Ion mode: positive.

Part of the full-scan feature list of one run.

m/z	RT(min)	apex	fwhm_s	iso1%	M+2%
220.112	2.64	2.4e2	3	-	-
536.009	2.79	4.3e2	5	21	64
188.106	2.79	2.5e2	4	16	5
238.087	2.79	2.3e2	3	15	15
192.136	2.80	4.4e2	3	14	10
319.126	2.85	3.2e2	4	16	-
335.102	2.85	2.6e2	4	-	-
287.994	2.92	2.7e2	3	14	-
485.107	3.00	8.6e2	3	26	19
477.965	3.04	1.6e3	6	-	-
395.004	3.04	2.7e2	5	31	16
479.963	3.05	9.5e2	6	23	26
342.093	3.05	7.2e2	4	19	15
324.084	3.05	7.1e2	4	20	15
180.045	3.05	7.0e2	4	11	14
162.037	3.05	4.0e2	5	13	11
536.117	3.05	2.6e2	4	25	19
475.970	3.05	2.4e2	5	-	-
132.045	3.05	2.4e2	4	-	-
802.107	3.08	6.7e2	3	-	-
804.102	3.08	4.1e2	2	31	27
188.066	3.15	4.6e2	4	18	-
205.092	3.15	2.9e2	3	-	-
100.506	3.21	3.0e2	15	-	-
115.962	3.24	3.2e2	14	-	-
143.956	3.25	2.4e2	14	-	-
234.092	3.31	4.2e2	5	14	-
550.024	3.31	1.3e3	4	25	53
1043.130	3.31	6.4e2	3	42	69
548.023	3.31	4.8e2	4	25	-
963.172	3.31	3.1e2	2	39	-
470.069	3.31	2.6e2	4	22	-
467.062	3.31	2.5e2	4	35	-
414.142	3.32	3.4e3	2	-	-
202.113	3.32	1.4e3	2	-	-
415.154	3.32	1.0e3	3	-	-
907.254	3.32	9.7e2	3	-	-
253.103	3.32	7.6e2	3	-	-
381.129	3.32	6.9e2	3	17	16
416.150	3.32	6.7e2	4	-	-
